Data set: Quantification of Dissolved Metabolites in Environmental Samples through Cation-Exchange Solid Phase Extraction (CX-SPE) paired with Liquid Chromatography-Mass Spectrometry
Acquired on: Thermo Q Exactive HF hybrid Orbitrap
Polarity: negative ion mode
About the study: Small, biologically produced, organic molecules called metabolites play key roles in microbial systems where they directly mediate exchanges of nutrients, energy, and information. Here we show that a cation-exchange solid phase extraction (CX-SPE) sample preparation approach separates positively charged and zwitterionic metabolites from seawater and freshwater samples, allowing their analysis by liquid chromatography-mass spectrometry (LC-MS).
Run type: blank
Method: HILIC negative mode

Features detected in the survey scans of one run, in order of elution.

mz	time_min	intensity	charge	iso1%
61.027	2.92	6.7e4	-	-
105.935	2.92	6.2e4	-	-
216.831	2.92	5.9e4	-	-
130.930	2.92	4.2e4	-	-
167.053	2.93	1.3e5	-	-
127.897	2.93	9.2e4	-	-
223.799	2.95	7.7e4	-	-
123.019	2.95	6.0e4	-	-
97.947	2.95	5.1e4	-	-
61.005	2.95	4.8e4	-	-
94.996	2.95	4.3e4	-	-
148.113	2.95	4.1e4	-	-
61.998	2.96	7.0e4	-	-
61.010	2.96	5.1e4	-	-
140.962	2.98	2.1e5	-	-
528.006	2.98	7.8e4	-	-
136.998	2.98	7.8e4	-	-
140.393	2.98	7.8e4	-	-
527.981	2.98	6.8e4	-	-
139.539	2.98	6.6e4	-	-
302.922	3.00	3.3e5	-	-
338.993	3.00	3.2e5	-	-
270.008	3.00	7.3e4	-	-
95.060	3.00	6.1e4	-	-
227.703	3.00	5.9e4	-	-
241.218	3.00	4.6e4	-	-
228.205	3.00	4.5e4	-	-
151.039	3.01	2.3e5	-	-
81.952	3.01	1.6e5	-	-
123.950	3.01	5.7e4	-	-
283.629	3.01	4.2e4	-	-
61.017	3.03	1.8e5	-	-
313.932	3.03	6.5e4	-	-
122.962	3.03	5.9e4	-	-
139.997	3.03	5.9e4	-	-
95.968	3.03	5.0e4	-	-
108.045	3.03	4.6e4	-	-
147.019	3.04	4.2e4	-	-
224.944	3.06	7.5e4	-	-
127.003	3.06	5.2e4	-	-
212.018	3.06	5.2e4	-	-
227.031	3.06	4.8e4	-	-
201.023	3.07	2.4e5	1	13
131.070	3.07	1.7e5	-	-
167.053	3.09	1.3e5	-	-
169.053	3.09	6.9e4	-	-
243.009	3.09	5.6e4	-	-
215.002	3.14	2.4e5	1	12
157.991	3.14	1.1e5	-	-
136.051	3.15	3.2e5	-	-
163.062	3.15	3.1e5	-	-
148.051	3.15	3.1e5	-	-
186.078	3.15	2.4e5	-	-
122.035	3.15	2.1e5	-	-
107.024	3.15	2.0e5	-	-
177.078	3.15	1.5e5	-	-
123.067	3.15	1.3e5	-	-
93.008	3.15	1.2e5	-	-
161.083	3.15	1.2e5	-	-
108.019	3.15	1.1e5	-	-
134.071	3.15	9.9e4	-	-
104.024	3.15	8.9e4	-	-
133.059	3.15	7.2e4	-	-
139.051	3.15	7.1e4	-	-
84.019	3.15	6.1e4	-	-
79.029	3.15	5.6e4	-	-
94.040	3.15	5.6e4	-	-
212.015	3.15	4.3e4	-	-
178.062	3.15	4.3e4	-	-
179.057	3.15	4.1e4	-	-
133.051	3.17	3.4e5	-	-
159.067	3.17	3.2e5	-	-
90.009	3.17	2.1e5	-	-
175.062	3.17	2.0e5	-	-
146.072	3.17	1.7e5	-	-
172.062	3.17	1.7e5	-	-
116.024	3.17	1.3e5	-	-
200.094	3.17	1.3e5	-	-
89.013	3.17	1.2e5	-	-
135.067	3.17	1.2e5	-	-
160.051	3.17	1.2e5	-	-
202.073	3.17	1.1e5	-	-
174.078	3.17	1.1e5	-	-
183.067	3.17	1.0e5	-	-
190.073	3.17	1.0e5	-	-
115.029	3.17	7.6e4	-	-
158.047	3.17	7.6e4	-	-
158.072	3.17	7.4e4	-	-
237.090	3.17	7.3e4	-	-
128.054	3.17	7.1e4	-	-
191.094	3.17	6.6e4	-	-
227.105	3.17	6.2e4	-	-
199.074	3.17	6.0e4	-	-
204.089	3.17	5.9e4	-	-
176.083	3.17	5.9e4	-	-
142.040	3.17	5.4e4	-	-
151.062	3.17	4.9e4	-	-
255.101	3.17	4.5e4	-	-
134.059	3.17	4.5e4	-	-
212.133	3.17	4.4e4	-	-
197.083	3.17	4.3e4	-	-
227.699	3.17	4.2e4	-	-
200.986	3.22	7.9e4	-	-
254.104	3.22	4.1e4	-	-
198.954	3.23	5.7e4	-	-
198.041	3.25	3.1e5	1	9
122.060	3.25	5.3e4	-	-
284.024	3.25	4.9e4	-	-
164.986	3.26	3.5e5	-	-
61.996	3.26	2.5e5	-	-
167.035	3.26	1.5e5	-	-
121.040	3.26	1.0e5	-	-
205.018	3.26	9.8e4	-	-
82.960	3.26	4.7e4	-	-
148.113	3.26	4.3e4	-	-
379.139	3.26	4.3e4	-	-
355.099	3.28	1.3e5	-	-
211.074	3.28	4.9e4	-	-
199.098	3.28	4.9e4	-	-
149.083	3.28	4.2e4	-	-
167.053	3.29	1.5e5	-	-
212.130	3.29	5.0e4	-	-
248.024	3.29	4.7e4	-	-
229.018	3.31	3.5e5	-	-
213.023	3.31	1.7e5	-	-
136.040	3.31	1.4e5	-	-
154.050	3.31	8.9e4	-	-
184.109	3.31	8.1e4	-	-
196.065	3.31	7.9e4	-	-
182.997	3.31	7.4e4	-	-
144.975	3.31	5.2e4	-	-
88.003	3.31	4.7e4	-	-
94.962	3.31	4.7e4	-	-
312.173	3.31	4.5e4	-	-
126.952	3.33	1.4e5	-	-
226.010	3.33	4.8e4	-	-
108.021	3.33	4.7e4	-	-
138.067	3.34	2.0e5	-	-
149.046	3.34	1.5e5	-	-
134.072	3.34	1.2e5	-	-
109.051	3.34	7.1e4	-	-
217.997	3.34	4.9e4	-	-
140.046	3.34	4.4e4	-	-
128.009	3.36	1.3e5	-	-
151.007	3.36	1.3e5	-	-
88.039	3.37	1.2e5	-	-
181.014	3.37	5.9e4	-	-
142.947	3.39	6.3e4	-	-
191.997	3.41	5.4e4	-	-
161.083	3.45	9.1e4	-	-
186.113	3.45	4.2e4	-	-
201.089	3.45	4.2e4	-	-
167.053	3.47	1.2e5	-	-
131.036	3.48	2.7e5	-	-
122.035	3.48	1.6e5	-	-
90.009	3.48	1.4e5	-	-
204.536	3.50	4.2e4	-	-
134.009	3.52	1.1e5	-	-
196.987	3.52	4.5e4	-	-
183.030	3.52	4.2e4	-	-
188.990	3.53	1.0e5	-	-
115.998	3.55	1.1e5	-	-
137.994	3.55	5.7e4	-	-
160.991	3.56	1.8e5	-	-
181.991	3.59	2.0e5	-	-
179.057	3.59	6.2e4	-	-
228.070	3.59	4.8e4	-	-
131.036	3.61	3.5e5	-	-
61.996	3.61	2.9e5	-	-
116.024	3.61	1.5e5	-	-
161.083	3.61	1.4e5	-	-
89.013	3.61	1.2e5	-	-
197.009	3.61	1.1e5	-	-
174.078	3.61	1.1e5	-	-
183.067	3.61	1.1e5	-	-
204.089	3.61	6.4e4	-	-
115.029	3.61	6.1e4	-	-
61.027	3.61	5.8e4	-	-
214.018	3.61	5.6e4	-	-
230.105	3.61	5.5e4	-	-
189.030	3.61	5.4e4	-	-
196.016	3.61	4.7e4	-	-
87.019	3.63	6.9e4	-	-
177.981	3.63	6.2e4	-	-
172.097	3.63	5.5e4	-	-
243.100	3.63	5.3e4	-	-
183.992	3.64	9.2e4	-	-
137.990	3.64	4.7e4	-	-
339.201	3.66	1.1e5	-	-
201.012	3.66	1.1e5	-	-
165.055	3.66	6.4e4	-	-
82.029	3.67	3.4e5	-	-
147.067	3.67	3.3e5	-	-
150.067	3.67	3.2e5	-	-
110.035	3.67	3.2e5	-	-
159.067	3.67	2.9e5	-	-
124.051	3.67	2.9e5	-	-
66.009	3.67	2.7e5	-	-
111.055	3.67	2.7e5	-	-
186.078	3.67	2.7e5	-	-
95.024	3.67	2.5e5	-	-
123.067	3.67	2.4e5	-	-
138.066	3.67	2.4e5	-	-
107.024	3.67	2.2e5	-	-
96.056	3.67	1.9e5	-	-
108.056	3.67	1.9e5	-	-
173.083	3.67	1.9e5	-	-
177.078	3.67	1.9e5	-	-
146.072	3.67	1.9e5	-	-
134.072	3.67	1.8e5	-	-
172.062	3.67	1.8e5	-	-
108.019	3.67	1.7e5	-	-
198.078	3.67	1.6e5	-	-
162.078	3.67	1.6e5	-	-
135.067	3.67	1.6e5	-	-
149.046	3.67	1.5e5	-	-
121.040	3.67	1.5e5	-	-
189.078	3.67	1.4e5	-	-
128.941	3.67	1.3e5	-	-
161.046	3.67	1.2e5	-	-
216.089	3.67	1.1e5	-	-
202.073	3.67	1.1e5	-	-
190.073	3.67	1.0e5	-	-
93.045	3.67	9.0e4	-	-
200.094	3.67	9.0e4	-	-
135.031	3.67	8.3e4	-	-
98.035	3.67	7.8e4	-	-
265.149	3.67	7.8e4	-	-
134.059	3.67	7.6e4	-	-
151.062	3.67	7.4e4	-	-
94.040	3.67	7.2e4	-	-
227.002	3.67	7.1e4	-	-
203.094	3.67	6.8e4	-	-
152.046	3.67	6.6e4	-	-
188.057	3.67	6.4e4	-	-
201.089	3.67	6.3e4	-	-
84.044	3.67	6.3e4	-	-
142.040	3.67	6.2e4	-	-
193.073	3.67	6.1e4	-	-
146.046	3.67	6.1e4	-	-
187.073	3.67	6.0e4	-	-
120.019	3.67	5.9e4	-	-
83.049	3.67	5.6e4	-	-
211.074	3.67	5.3e4	-	-
147.031	3.67	5.0e4	-	-
191.057	3.67	4.7e4	-	-
180.078	3.67	4.7e4	-	-
215.105	3.67	4.6e4	-	-
226.073	3.67	4.5e4	-	-
310.958	3.67	4.2e4	-	-
65.997	3.69	1.9e5	-	-
67.029	3.69	1.8e5	-	-
93.008	3.69	1.5e5	-	-
160.062	3.69	1.3e5	-	-
69.008	3.69	1.2e5	-	-
160.051	3.69	9.3e4	-	-
202.020	3.69	9.2e4	-	-
174.513	3.69	8.7e4	-	-
84.019	3.69	8.6e4	-	-
148.062	3.69	8.3e4	-	-
137.046	3.69	5.9e4	-	-
140.046	3.69	4.3e4	-	-
204.013	3.69	4.2e4	-	-
169.069	3.71	2.0e5	-	-
229.018	3.71	1.9e5	-	-
131.071	3.71	1.8e5	-	-
127.039	3.71	1.4e5	-	-
141.074	3.71	5.2e4	-	-
181.017	3.71	4.2e4	-	-
142.014	3.72	7.6e4	-	-
79.029	3.72	5.9e4	-	-
227.690	3.72	4.9e4	-	-
176.094	3.72	4.6e4	-	-
118.040	3.74	3.4e5	-	-
162.067	3.74	1.8e5	-	-
90.009	3.74	1.7e5	-	-
175.062	3.74	1.7e5	-	-
144.056	3.74	1.7e5	-	-
221.082	3.74	1.6e5	-	-
201.078	3.74	1.0e5	-	-
119.061	3.74	9.9e4	-	-
225.090	3.74	9.9e4	-	-
135.056	3.74	9.2e4	-	-
210.078	3.74	9.2e4	-	-
146.035	3.74	8.2e4	-	-
165.078	3.74	7.6e4	-	-
164.082	3.74	7.1e4	-	-
139.014	3.74	7.1e4	-	-
174.067	3.74	6.7e4	-	-
117.045	3.74	6.5e4	-	-
176.083	3.74	5.9e4	-	-
237.090	3.74	5.4e4	-	-
177.092	3.74	4.9e4	-	-
199.074	3.74	4.9e4	-	-
200.058	3.74	4.6e4	-	-
115.050	3.74	4.4e4	-	-
242.105	3.74	4.2e4	-	-
226.018	3.75	1.5e5	-	-
163.007	3.75	1.4e5	-	-
156.056	3.75	1.2e5	-	-
154.063	3.75	8.8e4	-	-
119.024	3.75	8.7e4	-	-
127.076	3.75	7.2e4	-	-
188.094	3.75	6.4e4	-	-
182.039	3.75	4.5e4	-	-
155.071	3.77	2.3e5	-	-
246.008	3.77	2.0e5	-	-
199.061	3.77	1.0e5	-	-
212.015	3.77	8.2e4	-	-
249.077	3.77	5.3e4	-	-
253.018	3.77	5.0e4	-	-
180.030	3.77	4.7e4	-	-
284.268	3.78	2.8e5	-	-
178.050	3.78	6.7e4	-	-
203.056	3.78	6.5e4	-	-
303.088	3.78	5.5e4	-	-
61.115	3.80	2.0e5	-	-
167.053	3.80	1.3e5	-	-
193.050	3.80	6.9e4	-	-
135.044	3.80	6.2e4	-	-
179.034	3.80	5.6e4	-	-
312.173	3.80	5.2e4	-	-
168.999	3.80	4.3e4	-	-
155.988	3.81	2.4e5	-	-
138.970	3.81	2.1e5	-	-
154.014	3.81	1.1e5	-	-
122.024	3.81	8.6e4	-	-
209.987	3.81	7.7e4	-	-
439.086	3.81	7.4e4	-	-
217.505	3.81	5.7e4	-	-
236.057	3.81	5.5e4	-	-
183.004	3.81	4.9e4	-	-
207.066	3.83	1.6e5	-	-
200.998	3.83	6.5e4	-	-
194.940	3.83	5.7e4	-	-
189.981	3.85	1.7e5	-	-
61.002	3.85	9.2e4	-	-
247.061	3.85	4.9e4	-	-
164.986	3.85	4.9e4	-	-
163.076	3.85	4.8e4	-	-
190.014	3.85	4.2e4	-	-
239.093	3.85	4.1e4	-	-
230.013	3.86	3.3e5	1	15
103.039	3.86	1.4e5	-	-
209.010	3.86	1.1e5	-	-
251.003	3.86	9.5e4	-	-
152.035	3.86	8.2e4	-	-
277.018	3.86	6.7e4	-	-
213.016	3.86	4.6e4	-	-
347.035	3.88	1.0e5	-	-
322.040	3.88	8.1e4	-	-
286.913	3.88	7.1e4	-	-
173.013	3.89	2.3e5	-	-
164.035	3.89	1.7e5	-	-
270.046	3.89	5.8e4	-	-
258.922	3.89	5.6e4	-	-
303.034	3.89	4.4e4	-	-
229.145	3.89	4.4e4	-	-
110.035	3.91	3.3e5	-	-
147.067	3.91	2.8e5	-	-
159.067	3.91	2.5e5	-	-
122.035	3.91	2.5e5	-	-
66.009	3.91	2.2e5	-	-
177.078	3.91	2.1e5	-	-
134.072	3.91	2.1e5	-	-
204.034	3.91	1.8e5	-	-
162.067	3.91	1.7e5	-	-
108.019	3.91	1.6e5	-	-
204.976	3.91	1.6e5	-	-
161.083	3.91	1.4e5	-	-
116.024	3.91	1.3e5	-	-
125.035	3.91	1.3e5	-	-
202.073	3.91	1.0e5	-	-
94.040	3.91	1.0e5	-	-
135.056	3.91	9.9e4	-	-
104.024	3.91	8.4e4	-	-
92.032	3.91	6.9e4	-	-
158.047	3.91	6.7e4	-	-
121.059	3.91	5.5e4	-	-
61.004	3.91	5.1e4	-	-
94.996	3.91	4.9e4	-	-
93.045	3.91	4.2e4	-	-
131.036	3.93	3.4e5	-	-
90.009	3.93	1.8e5	-	-
89.013	3.93	9.2e4	-	-
142.040	3.93	5.3e4	-	-
203.094	3.93	4.9e4	-	-
138.030	3.93	4.3e4	-	-
135.067	3.96	1.3e5	-	-
203.997	3.97	7.1e4	-	-
269.104	3.97	5.0e4	-	-
139.937	3.97	4.3e4	-	-
116.029	3.99	8.6e4	-	-
198.017	3.99	7.3e4	-	-
228.070	3.99	4.2e4	-	-
212.002	4.00	1.3e5	-	-
153.030	4.00	8.6e4	-	-
225.052	4.00	5.7e4	-	-
132.045	4.00	4.9e4	-	-
181.050	4.00	4.6e4	-	-
